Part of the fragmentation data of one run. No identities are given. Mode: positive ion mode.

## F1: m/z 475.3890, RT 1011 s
[103.0553, 16]
[266.1845, 20]
[277.0904, 13]
[278.1176, 13]
[284.1112, 12]
[300.0905, 13]
[301.1432, 12]
[302.0562, 12]
[312.0992, 12]
[315.0692, 14]
[330.1082, 13]
[332.1450, 14]
[346.1234, 11]
[398.3372, 11]
[410.0400, 11]
[420.3303, 18]
[430.1249, 12]
[439.3018, 13]
[441.3322, 53]
[455.3320, 11]
[456.3242, 17]
[457.0742, 11]
[457.3712, 44]
[458.3643, 24]
[459.3496, 33]
[460.2446, 11]
[472.2965, 16]
[473.3030, 100]

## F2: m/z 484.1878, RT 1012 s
[268.0959, 2]
[269.1069, 3]
[292.0960, 2]
[293.1059, 18]
[294.1090, 3]
[295.1247, 18]
[296.1264, 4]
[308.1106, 2]
[309.1109, 2]
[311.0880, 2]
[321.1015, 35]
[322.1062, 6]
[335.0873, 2]
[336.1037, 2]
[338.1268, 15]
[339.1234, 7]
[351.1070, 2]
[353.1273, 30]
[354.1331, 9]
[364.1104, 9]
[365.1029, 2]
[396.1348, 44]
[397.1357, 14]
[398.1404, 2]
[441.1797, 2]
[452.1507, 3]
[453.1563, 2]
[484.1865, 100]

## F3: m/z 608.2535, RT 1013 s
[295.1201, 6]
[312.1096, 9]
[319.1212, 17]
[320.1264, 6]
[338.1313, 9]
[348.1130, 100]
[349.1121, 27]
[350.1298, 6]
[351.1516, 24]
[352.1474, 9]
[362.1273, 29]
[363.1276, 5]
[379.1210, 9]
[394.1532, 15]
[395.1623, 5]
[404.1347, 11]
[436.1650, 61]
[437.1668, 20]
[438.1700, 6]
[472.3354, 6]
[510.2148, 15]
[511.2159, 6]
[573.3923, 9]
[589.4001, 27]
[590.3950, 11]
[591.4134, 32]
[592.4139, 19]
[593.4164, 7]

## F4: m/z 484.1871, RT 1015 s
[268.0989, 3]
[269.1081, 5]
[293.1075, 20]
[294.1117, 5]
[295.1234, 19]
[296.1255, 4]
[307.0927, 2]
[309.1105, 2]
[311.1086, 2]
[321.1037, 37]
[322.1029, 10]
[323.1083, 2]
[335.0799, 2]
[336.1144, 2]
[337.1034, 2]
[338.1280, 18]
[339.1237, 6]
[351.1116, 2]
[353.1278, 35]
[354.1303, 8]
[364.1091, 10]
[365.1145, 4]
[396.1359, 48]
[397.1358, 11]
[398.1324, 3]
[441.1821, 2]
[452.1599, 3]
[484.1876, 100]

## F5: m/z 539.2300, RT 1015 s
[100.0733, 83]
[101.0773, 9]
[132.1016, 19]
[160.0977, 29]
[268.0989, 39]
[269.1046, 13]
[281.1707, 14]
[306.1128, 9]
[307.1214, 12]
[310.1005, 15]
[319.1226, 62]
[320.1256, 15]
[333.1346, 11]
[338.1290, 11]
[348.1102, 13]
[351.1477, 92]
[352.1492, 24]
[361.1280, 17]
[362.1269, 81]
[363.1281, 18]
[365.1498, 8]
[394.1561, 45]
[395.1549, 16]
[404.1383, 65]
[405.1453, 17]
[436.1662, 25]
[500.3938, 14]
[539.2278, 100]

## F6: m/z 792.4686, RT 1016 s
[112.0773, 18]
[120.0831, 5]
[136.0714, 3]
[276.1693, 16]
[277.1742, 5]
[304.1640, 9]
[305.1614, 3]
[310.0895, 4]
[320.1548, 14]
[321.1613, 6]
[338.1307, 3]
[360.2313, 6]
[388.2220, 3]
[390.2421, 3]
[394.2078, 3]
[396.1353, 3]
[403.2336, 3]
[414.2988, 4]
[433.2455, 4]
[452.1650, 3]
[468.2159, 6]
[473.3095, 2]
[484.1837, 7]
[605.5392, 3]
[606.5607, 3]
[764.4639, 9]
[765.4648, 6]
[792.4665, 100]

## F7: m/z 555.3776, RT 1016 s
[102.0874, 1]
[263.0748, 1]
[266.1677, 1]
[288.1201, 1]
[295.1104, 1]
[298.1366, 1]
[310.0909, 1]
[312.1140, 1]
[336.1074, 1]
[382.3177, 1]
[383.2678, 1]
[401.2892, 1]
[410.1491, 1]
[437.2663, 1]
[467.1960, 1]
[487.3517, 1]
[500.3411, 1]
[504.3506, 1]
[517.3818, 1]
[519.3370, 1]
[520.3483, 1]
[521.3653, 1]
[522.3466, 1]
[522.8738, 1]
[523.3333, 1]
[552.5406, 1]
[553.3523, 7]
[555.3755, 100]

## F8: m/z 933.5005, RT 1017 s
[267.0742, 11]
[268.0573, 11]
[304.0972, 10]
[311.0676, 10]
[338.1276, 38]
[364.0866, 15]
[396.1419, 42]
[397.1591, 20]
[407.3105, 10]
[416.1721, 10]
[420.1440, 13]
[440.1342, 24]
[442.1970, 15]
[448.9622, 10]
[453.1742, 20]
[457.0977, 11]
[466.3760, 10]
[467.2000, 24]
[468.2283, 15]
[484.1877, 98]
[485.1888, 100]
[486.1774, 71]
[487.1898, 14]
[491.3749, 12]
[500.4141, 11]
[608.2396, 12]
[671.3611, 11]
[748.0630, 12]

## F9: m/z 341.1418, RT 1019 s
[91.0497, 3]
[95.0805, 4]
[103.0542, 3]
[105.0675, 13]
[135.1276, 3]
[167.1578, 3]
[266.0877, 6]
[267.0868, 12]
[268.1000, 100]
[269.1029, 10]
[270.1096, 3]
[280.1079, 3]
[281.0923, 16]
[282.0979, 29]
[283.1049, 9]
[284.1303, 3]
[287.2314, 7]
[296.1239, 6]
[298.1319, 43]
[299.1482, 7]
[305.2409, 19]
[307.2251, 3]
[310.1034, 10]
[311.1037, 36]
[312.1047, 11]
[325.0919, 9]
[326.1007, 4]
[339.2440, 6]

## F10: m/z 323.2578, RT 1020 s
[91.0487, 16]
[103.0536, 11]
[105.0632, 19]
[107.0789, 7]
[108.0772, 5]
[111.1187, 5]
[119.0698, 5]
[121.1010, 9]
[123.1202, 5]
[129.0700, 7]
[134.0543, 5]
[156.1276, 5]
[159.1092, 7]
[261.1240, 5]
[276.1352, 100]
[277.1495, 18]
[279.0757, 9]
[288.2010, 6]
[289.0924, 15]
[289.2170, 15]
[294.3097, 5]
[295.1070, 6]
[305.2490, 5]
[306.1886, 6]
[306.9927, 6]
[307.1056, 8]
[307.2162, 13]
[308.1924, 5]

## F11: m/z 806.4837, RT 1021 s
[120.0789, 3]
[126.0914, 28]
[127.0969, 2]
[136.0753, 9]
[277.1595, 2]
[290.1865, 16]
[291.1876, 6]
[318.1818, 13]
[319.1807, 5]
[334.1734, 17]
[335.1807, 7]
[360.2251, 3]
[389.2486, 2]
[390.2521, 3]
[402.2401, 3]
[417.2494, 7]
[418.2545, 3]
[447.2607, 5]
[448.2688, 2]
[481.2452, 6]
[482.2516, 2]
[580.3133, 2]
[693.4014, 2]
[694.3923, 2]
[707.4138, 2]
[778.4910, 3]
[779.4852, 5]
[806.4813, 100]

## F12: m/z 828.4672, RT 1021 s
[102.0874, 1]
[314.1777, 1]
[328.1609, 1]
[341.1422, 1]
[351.1310, 1]
[355.0619, 1]
[357.1799, 1]
[369.2298, 1]
[404.1305, 2]
[467.2037, 3]
[525.3257, 1]
[540.2590, 1]
[630.3745, 1]
[638.3990, 1]
[668.4670, 1]
[676.3737, 1]
[688.3762, 1]
[698.3674, 1]
[701.3739, 1]
[702.3906, 2]
[793.4454, 1]
[800.4623, 7]
[801.4680, 10]
[802.4725, 3]
[803.4689, 1]
[811.4706, 1]
[824.7859, 1]
[828.4644, 100]

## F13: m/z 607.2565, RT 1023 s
[268.0958, 3]
[311.1057, 3]
[319.1281, 6]
[333.1264, 4]
[338.1263, 4]
[348.1137, 5]
[351.1479, 26]
[352.1543, 10]
[362.1263, 17]
[363.1269, 4]
[365.1733, 3]
[394.1542, 19]
[395.1667, 6]
[404.1375, 4]
[415.3009, 3]
[467.1941, 4]
[519.2037, 100]
[520.2029, 37]
[521.2169, 5]
[537.2119, 14]
[538.2162, 4]
[555.3956, 4]
[556.3893, 3]
[573.3987, 12]
[574.4146, 4]
[589.3887, 4]
[591.4178, 17]
[592.4173, 9]

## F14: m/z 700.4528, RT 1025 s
[126.0546, 1]
[290.1103, 1]
[307.1981, 1]
[323.1765, 1]
[351.2048, 1]
[355.0856, 1]
[375.1946, 1]
[394.1466, 2]
[409.2896, 1]
[436.1694, 1]
[453.2052, 1]
[467.2115, 3]
[479.3586, 16]
[479.5164, 1]
[480.3713, 3]
[481.4073, 4]
[483.3958, 1]
[497.3759, 7]
[498.3731, 4]
[499.4417, 12]
[500.4478, 2]
[501.4238, 1]
[519.1902, 1]
[580.3979, 5]
[581.3995, 1]
[697.3208, 2]
[698.4774, 1]
[700.4504, 100]

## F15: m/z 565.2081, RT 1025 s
[91.0549, 15]
[93.0666, 17]
[98.0565, 24]
[102.0923, 18]
[126.0460, 20]
[128.1027, 15]
[295.1260, 70]
[305.1350, 15]
[307.1285, 16]
[312.1109, 20]
[327.2214, 15]
[338.1296, 97]
[344.2463, 21]
[348.1072, 63]
[349.1269, 15]
[351.1347, 25]
[362.1275, 45]
[404.1538, 19]
[417.2590, 16]
[420.1957, 19]
[467.2050, 16]
[481.3712, 15]
[482.3788, 29]
[505.1685, 19]
[523.1806, 27]
[527.3674, 21]
[563.3692, 28]
[565.2117, 100]

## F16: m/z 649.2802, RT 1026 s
[295.1179, 38]
[307.1901, 56]
[308.1944, 19]
[310.0951, 64]
[312.1425, 54]
[319.1287, 22]
[323.1702, 25]
[324.1170, 43]
[325.1093, 27]
[337.1061, 24]
[338.1416, 42]
[339.1282, 21]
[347.1132, 18]
[348.1153, 79]
[349.1185, 65]
[350.1316, 100]
[351.1401, 59]
[352.1570, 22]
[362.1356, 29]
[363.2535, 38]
[365.1870, 22]
[479.1991, 61]
[480.1988, 20]
[481.1751, 19]
[633.4317, 19]
[647.2555, 96]
[647.4058, 46]
[649.2786, 94]

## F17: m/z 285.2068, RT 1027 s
[91.0473, 35]
[92.0543, 7]
[95.0722, 18]
[103.0531, 8]
[104.0464, 10]
[105.0674, 100]
[106.0751, 9]
[107.0821, 14]
[109.1028, 32]
[115.0517, 12]
[116.0434, 8]
[117.0739, 11]
[117.1538, 6]
[119.0867, 13]
[120.0865, 7]
[123.1307, 13]
[125.0640, 8]
[129.0603, 8]
[130.0811, 9]
[132.0427, 13]
[133.0990, 19]
[137.0902, 6]
[161.1233, 8]
[215.1494, 8]
[266.2397, 8]
[268.2038, 10]
[270.1790, 8]
[283.2736, 7]

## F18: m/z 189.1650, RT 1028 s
[80.9835, 13]
[91.0521, 100]
[95.0778, 49]
[105.1193, 33]
[115.0551, 36]
[118.0720, 58]
[129.0436, 45]
[145.0052, 5]
[149.1065, 23]

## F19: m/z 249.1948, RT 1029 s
[91.0462, 27]
[92.0614, 26]
[95.0815, 29]
[105.0694, 100]
[106.0557, 26]
[107.0430, 14]
[108.0411, 24]
[109.0962, 15]
[115.0563, 24]
[117.0573, 40]
[118.0198, 8]
[119.0849, 61]
[121.0958, 26]
[123.1008, 18]
[127.9772, 12]
[130.0399, 24]
[133.1027, 32]
[142.9290, 10]
[144.0751, 6]
[149.0624, 33]

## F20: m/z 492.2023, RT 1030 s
[268.0989, 14]
[282.1028, 10]
[294.1010, 5]
[295.1118, 6]
[310.0960, 7]
[319.1208, 8]
[320.1213, 17]
[347.1060, 5]
[348.1129, 13]
[349.1232, 8]
[351.1451, 11]
[353.2448, 8]
[355.2633, 8]
[360.1179, 7]
[362.1240, 4]
[363.1252, 15]
[364.1258, 8]
[371.2585, 9]
[372.2538, 6]
[373.2703, 5]
[374.2690, 5]
[378.1348, 9]
[387.1274, 6]
[394.1627, 5]
[404.1446, 14]
[405.1570, 5]
[414.2952, 11]
[492.2022, 100]

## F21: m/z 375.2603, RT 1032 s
[91.0480, 12]
[93.0654, 6]
[96.0407, 4]
[98.1022, 4]
[104.0493, 3]
[105.0629, 5]
[109.0304, 3]
[120.0402, 4]
[121.0662, 7]
[125.1011, 4]
[257.2144, 9]
[276.1085, 4]
[284.1228, 5]
[297.0415, 4]
[303.2173, 5]
[312.1035, 5]
[313.2147, 4]
[321.2494, 5]
[322.2312, 4]
[327.0821, 4]
[330.1501, 5]
[338.2351, 4]
[355.2604, 47]
[356.2640, 16]
[357.2601, 6]
[373.1131, 7]
[373.2567, 14]
[375.2605, 100]

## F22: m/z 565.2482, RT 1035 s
[268.0953, 4]
[306.1130, 3]
[307.1215, 2]
[319.1225, 13]
[320.1257, 5]
[321.1212, 2]
[338.1295, 3]
[348.1134, 100]
[349.1160, 25]
[350.1223, 6]
[351.1489, 21]
[352.1531, 6]
[361.1326, 3]
[362.1289, 22]
[363.1327, 5]
[394.1554, 12]
[395.1589, 2]
[404.1361, 9]
[405.1409, 4]
[436.1679, 32]
[437.1661, 11]
[467.2000, 2]

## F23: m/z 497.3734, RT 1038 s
[120.0824, 12]
[126.0439, 11]
[159.0715, 13]
[259.2409, 11]
[262.0624, 11]
[279.1888, 14]
[295.1035, 18]
[319.1118, 13]
[339.2738, 11]
[349.1131, 16]
[355.1381, 14]
[363.2999, 12]
[394.1425, 15]
[414.3083, 39]
[415.2937, 29]
[416.3094, 15]
[425.3008, 23]
[427.2715, 28]
[432.2904, 11]
[437.3332, 16]
[438.1394, 12]
[445.3071, 14]
[479.2146, 21]
[480.3499, 16]
[481.3660, 12]
[495.1918, 11]
[495.3325, 20]
[497.3760, 100]

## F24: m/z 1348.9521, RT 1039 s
[414.3010, 82]
[415.3035, 28]
[416.3082, 4]
[432.3116, 54]
[433.3144, 18]
[434.3188, 3]
[450.3218, 67]
[451.3256, 24]
[452.3277, 4]
[899.6353, 100]
[900.6387, 65]
[901.6423, 23]
[902.6429, 5]

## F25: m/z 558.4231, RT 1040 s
[95.0803, 3]
[110.0617, 7]
[117.0911, 14]
[131.0436, 2]
[175.1329, 3]
[291.2188, 8]
[303.1822, 2]
[309.2311, 2]
[349.2533, 8]
[367.2573, 6]
[408.3076, 2]
[414.0663, 3]
[425.2908, 2]
[483.3450, 3]
[541.3996, 39]
[542.3945, 8]
[543.3987, 2]
[555.3784, 84]
[556.2039, 3]
[556.3765, 100]
[558.4180, 13]

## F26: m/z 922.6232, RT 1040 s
[285.1710, 6]
[297.0941, 6]
[319.2448, 6]
[337.2508, 8]
[338.2567, 5]
[339.2551, 11]
[414.3055, 16]
[420.3240, 26]
[421.3283, 22]
[422.3362, 7]
[438.3412, 12]
[439.3436, 12]
[450.3241, 18]
[451.3284, 10]
[457.1613, 7]
[457.3346, 10]
[459.1625, 7]
[472.2867, 23]
[473.3102, 52]
[474.3369, 100]
[475.3487, 62]
[476.1991, 10]
[476.3521, 11]
[505.2456, 7]
[521.2361, 6]
[595.5199, 7]
[771.3967, 6]
[899.6265, 7]

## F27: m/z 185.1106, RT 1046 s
[61.9523, 11]
[89.0365, 72]
[96.9440, 12]
[102.9701, 9]
[103.0509, 82]
[104.0518, 97]
[107.0454, 34]
[110.0758, 42]
[112.0222, 38]
[113.0426, 69]
[114.1253, 12]
[115.0559, 100]
[116.0474, 69]
[117.0760, 32]
[117.1550, 13]
[126.0333, 61]
[127.0391, 46]
[137.1092, 41]

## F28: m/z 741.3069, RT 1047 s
[111.0518, 5]
[295.1181, 7]
[306.1405, 9]
[317.1515, 6]
[319.1230, 11]
[338.1291, 13]
[342.1436, 83]
[343.1494, 17]
[348.1123, 100]
[349.1150, 31]
[350.1195, 5]
[351.1470, 13]
[362.1506, 28]
[363.2463, 41]
[364.2514, 7]
[394.1537, 16]
[395.1527, 5]
[404.1678, 14]
[430.1943, 23]
[431.1929, 5]
[436.1630, 32]
[437.1612, 9]
[467.2063, 22]
[468.2119, 8]
[628.2516, 8]
[656.2436, 16]
[657.2538, 15]
[741.3104, 12]

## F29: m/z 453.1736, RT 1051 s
[96.0833, 6]
[105.0681, 26]
[107.0804, 9]
[119.0840, 5]
[281.1006, 19]
[282.0974, 7]
[293.0997, 7]
[321.1052, 9]
[321.2499, 6]
[322.1135, 5]
[322.2599, 6]
[339.2743, 9]
[340.2747, 16]
[353.2492, 11]
[364.1009, 10]
[365.1094, 6]
[367.1341, 18]
[371.2525, 7]
[381.2802, 5]
[399.2513, 18]
[400.2485, 6]
[414.2952, 32]
[415.3042, 100]
[416.3067, 19]
[417.2618, 11]
[418.2553, 5]
[451.2618, 5]
[453.1696, 82]

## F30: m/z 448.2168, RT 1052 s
[95.0829, 2]
[105.0674, 7]
[107.0815, 4]
[119.0854, 2]
[121.0987, 2]
[304.1900, 2]
[321.2574, 9]
[339.2655, 19]
[340.2743, 2]
[414.2984, 100]
[415.3069, 12]
[431.3051, 2]
[432.3011, 3]

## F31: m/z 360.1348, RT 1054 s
[93.0742, 43]
[95.0091, 35]
[95.0839, 76]
[117.0666, 36]
[120.0394, 39]
[125.0669, 44]
[143.0554, 38]
[144.0763, 34]
[150.0430, 45]
[166.1245, 36]
[193.0710, 39]
[194.0735, 33]
[245.2184, 33]
[255.0859, 60]
[270.2243, 37]
[272.0534, 43]
[282.1668, 36]
[292.0895, 34]
[305.1641, 34]
[322.2674, 38]
[323.0733, 37]
[326.2083, 48]
[340.1488, 34]
[342.1619, 38]
[343.1335, 40]
[344.1584, 75]
[358.1152, 100]
[358.3236, 44]

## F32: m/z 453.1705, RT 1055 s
[105.0648, 15]
[107.0853, 12]
[269.1103, 61]
[270.1092, 14]
[281.1014, 28]
[293.1089, 24]
[295.1322, 25]
[312.1148, 71]
[313.1238, 31]
[321.1015, 50]
[322.1162, 27]
[335.2273, 16]
[336.2353, 13]
[337.1149, 12]
[340.2740, 25]
[353.2427, 32]
[354.2498, 17]
[364.1082, 23]
[365.1140, 15]
[371.2509, 14]
[372.2456, 15]
[399.2524, 61]
[414.2995, 23]
[415.3039, 100]
[416.3026, 16]
[417.2645, 66]
[418.2693, 14]
[453.1722, 89]

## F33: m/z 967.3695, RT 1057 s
[295.1238, 2]
[338.1276, 16]
[339.1372, 11]
[354.1306, 5]
[364.1104, 6]
[365.1109, 4]
[396.1329, 50]
[397.1343, 35]
[398.1386, 7]
[452.1537, 7]
[453.1580, 7]
[484.1856, 100]
[485.1878, 100]
[486.1912, 30]

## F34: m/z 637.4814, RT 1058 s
[102.0863, 24]
[293.2185, 24]
[301.2126, 30]
[312.1078, 8]
[329.2390, 9]
[335.2318, 10]
[338.1260, 9]
[351.2154, 10]
[353.2267, 10]
[355.2586, 9]
[453.3566, 10]
[484.1786, 14]
[565.4406, 16]
[574.2376, 9]
[583.4341, 25]
[584.4691, 9]
[596.2043, 10]
[601.4649, 46]
[602.4643, 23]
[603.4581, 9]
[617.2056, 9]
[619.4700, 44]
[620.4601, 42]
[621.4755, 11]
[634.4366, 19]
[635.3478, 13]
[635.4618, 18]
[637.4728, 100]

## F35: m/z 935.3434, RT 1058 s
[68.9863, 14]
[97.0160, 13]
[278.1072, 13]
[336.1598, 17]
[338.1276, 26]
[339.1305, 16]
[340.1479, 20]
[367.1160, 13]
[395.3625, 13]
[396.1301, 64]
[397.1324, 24]
[398.1479, 19]
[425.1396, 15]
[450.1180, 14]
[451.1461, 13]
[452.1763, 21]
[453.1871, 14]
[456.1841, 13]
[463.1300, 14]
[475.3022, 16]
[484.1840, 100]
[485.1828, 62]
[486.1927, 48]
[489.2200, 13]
[506.1587, 18]
[536.2687, 15]
[556.3173, 22]
[612.2167, 21]

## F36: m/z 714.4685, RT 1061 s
[126.0529, 1]
[135.1122, 1]
[322.1193, 1]
[338.1292, 1]
[348.1101, 2]
[349.1096, 1]
[349.1869, 1]
[350.1238, 1]
[353.2269, 1]
[391.1492, 1]
[423.3150, 1]
[467.2097, 1]
[480.1951, 1]
[484.1888, 1]
[493.3758, 11]
[494.3751, 4]
[495.4130, 1]
[497.4256, 1]
[506.1723, 2]
[511.3833, 7]
[512.3921, 3]
[513.4403, 2]
[514.4478, 1]
[515.4461, 4]
[594.4142, 3]
[595.4229, 2]
[712.4393, 1]
[714.4643, 100]

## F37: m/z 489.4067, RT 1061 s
[95.0843, 6]
[105.0662, 11]
[107.0821, 6]
[108.0393, 7]
[121.1026, 8]
[283.1973, 9]
[285.1113, 6]
[312.1582, 7]
[319.2467, 6]
[322.1271, 7]
[337.3146, 6]
[344.0981, 7]
[354.1360, 6]
[367.2611, 6]
[375.2052, 7]
[398.1355, 11]
[435.3325, 15]
[453.3464, 100]
[454.3452, 34]
[455.3420, 9]
[456.3478, 12]
[457.3462, 8]
[471.3731, 67]
[472.3663, 25]
[473.1906, 6]
[473.3533, 8]
[487.1794, 6]
[487.3426, 12]

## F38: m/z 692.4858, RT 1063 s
[126.0539, 8]
[138.0545, 6]
[336.3247, 5]
[353.3530, 6]
[469.3765, 2]
[471.3944, 100]
[472.3958, 33]
[473.3956, 8]
[489.4041, 86]
[490.4068, 32]
[491.4073, 5]

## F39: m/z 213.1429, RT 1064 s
[91.0487, 5]
[93.0536, 5]
[94.0591, 24]
[95.0544, 16]
[96.0668, 15]
[98.0584, 7]
[99.0803, 4]
[103.0495, 4]
[107.0577, 31]
[115.0533, 22]
[116.0611, 10]
[120.0697, 9]
[121.0761, 73]
[122.0824, 100]
[123.0878, 12]
[127.9659, 3]
[133.0776, 2]
[135.0872, 3]
[138.0487, 5]
[142.0557, 7]
[211.1341, 4]

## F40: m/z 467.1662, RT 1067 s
[130.0871, 3]
[268.0988, 8]
[269.1055, 21]
[270.1075, 4]
[280.1095, 2]
[282.1104, 1]
[293.1062, 4]
[295.1242, 12]
[296.1239, 2]
[307.1110, 1]
[311.1172, 1]
[312.1138, 3]
[320.1201, 18]
[321.1171, 6]
[334.1179, 2]
[335.1120, 2]
[338.1270, 22]
[339.1246, 6]
[350.1262, 2]
[363.1253, 7]
[364.1356, 3]
[366.1197, 5]
[367.1366, 2]
[375.1165, 1]
[424.1642, 11]
[428.3184, 2]
[429.3164, 2]
[467.1699, 100]

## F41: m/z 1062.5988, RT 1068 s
[337.2524, 8]
[338.2554, 2]
[557.4100, 52]
[558.4131, 23]
[559.4146, 5]
[575.4193, 10]
[576.4263, 4]
[593.4301, 4]
[611.4424, 100]
[612.4445, 45]
[613.4465, 11]

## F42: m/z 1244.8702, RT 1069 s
[558.4113, 3]
[576.4235, 2]
[611.4418, 5]
[612.4446, 8]
[613.4492, 6]
[614.4493, 2]
[633.4240, 100]
[634.4274, 48]
[635.4297, 12]
[1244.8572, 5]

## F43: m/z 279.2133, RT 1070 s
[89.0307, 5]
[91.0494, 100]
[92.0456, 4]
[92.8849, 4]
[94.0667, 5]
[95.0789, 7]
[103.0494, 6]
[103.1184, 11]
[105.0690, 42]
[115.0518, 19]
[119.0744, 5]
[121.0916, 6]
[128.0596, 6]
[129.0619, 10]
[130.0809, 5]
[131.0882, 6]
[141.0703, 6]
[143.0911, 5]
[145.1059, 6]
[148.1788, 8]
[157.0888, 5]
[185.1394, 5]
[197.1255, 6]
[202.1212, 6]
[255.1690, 4]
[259.1309, 4]
[261.1755, 4]
[264.1406, 5]

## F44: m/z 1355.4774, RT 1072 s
[452.1610, 100]
[453.1640, 37]
[454.1689, 9]
[903.3143, 42]
[904.3157, 27]
[905.3190, 10]
[906.3229, 3]

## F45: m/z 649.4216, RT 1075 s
[452.1566, 1]
[513.3572, 1]
[629.4431, 1]
[630.4456, 1]
[649.4167, 100]

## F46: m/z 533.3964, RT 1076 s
[91.0498, 5]
[109.0990, 3]
[295.1195, 4]
[350.1268, 2]
[357.2482, 2]
[375.2634, 100]
[376.2644, 22]
[377.2697, 4]
[406.1930, 13]
[407.1925, 3]
[415.2971, 13]
[416.2946, 3]
[497.3720, 25]
[498.3748, 7]

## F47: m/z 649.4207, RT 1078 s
[513.3617, 1]
[629.4429, 2]
[630.4438, 1]
[649.4193, 100]

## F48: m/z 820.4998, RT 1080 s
[126.0922, 29]
[127.0890, 3]
[136.0742, 6]
[290.1832, 21]
[291.1917, 9]
[312.1317, 3]
[317.1941, 3]
[318.1776, 14]
[319.1856, 4]
[334.1767, 23]
[335.1736, 14]
[374.2495, 3]
[375.2451, 3]
[403.2477, 6]
[414.2599, 3]
[431.2590, 7]
[432.2499, 5]
[447.2644, 4]
[448.2648, 3]
[481.2400, 5]
[482.2543, 4]
[549.2972, 6]
[595.3258, 3]
[707.4131, 3]
[708.3981, 3]
[792.4894, 4]
[793.4965, 7]
[820.4962, 100]

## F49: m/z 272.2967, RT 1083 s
[95.0801, 3]
[100.0411, 3]
[102.9863, 1]
[104.9553, 2]
[105.0640, 7]
[106.9297, 2]
[108.0422, 5]
[111.0795, 5]
[113.0272, 5]
[115.0476, 4]
[120.0591, 3]
[122.1005, 5]
[130.0634, 4]
[133.1042, 4]
[144.0800, 4]
[153.0890, 4]
[185.1723, 1]
[253.1084, 5]
[258.9366, 2]
[260.0604, 6]
[272.2949, 100]

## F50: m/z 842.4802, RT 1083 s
[156.9222, 13]
[270.0677, 17]
[277.1129, 17]
[312.1239, 23]
[335.1993, 14]
[348.1125, 24]
[352.1509, 26]
[361.0931, 18]
[393.2882, 15]
[398.2786, 13]
[406.2902, 22]
[452.1608, 29]
[467.2049, 29]
[479.1985, 13]
[500.3016, 13]
[506.2039, 13]
[514.3546, 16]
[515.3545, 13]
[528.2079, 13]
[535.3224, 16]
[557.3509, 13]
[571.2894, 13]
[577.2371, 14]
[715.5095, 13]
[785.3155, 13]
[825.3431, 13]
[839.4880, 14]
[842.4853, 100]

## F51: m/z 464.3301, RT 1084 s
[101.0718, 3]
[104.0621, 3]
[105.0678, 5]
[107.0773, 4]
[130.0875, 4]
[149.1360, 3]
[279.0779, 3]
[295.1171, 35]
[295.2332, 3]
[322.1526, 10]
[323.1466, 6]
[325.2387, 4]
[338.1275, 73]
[339.2650, 10]
[340.2956, 3]
[350.1514, 3]
[350.2694, 3]
[363.0778, 3]
[410.3225, 3]
[411.2810, 5]
[422.1297, 4]
[428.3124, 100]
[429.3170, 19]
[430.3029, 4]
[445.2947, 6]
[446.3353, 6]
[448.2822, 3]
[451.1255, 3]

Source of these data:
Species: Streptomyces fradiae
Mass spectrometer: micrOTOF-Q II
Study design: Marine bacteria isolates were grown in A1 liquid medium and extracted with ethyl acetate for molecular networking. Isolates are annotated with insecticidal and cytotoxic activity and origin.
Preparation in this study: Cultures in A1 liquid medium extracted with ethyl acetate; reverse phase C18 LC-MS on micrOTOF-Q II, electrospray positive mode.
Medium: A1 liquid medium
Extract: ethyl acetate
Method: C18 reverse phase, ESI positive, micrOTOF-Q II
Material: bacterial culture extract
Insecticidal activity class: A
Dataset: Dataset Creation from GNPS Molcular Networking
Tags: Marine, Bacteria
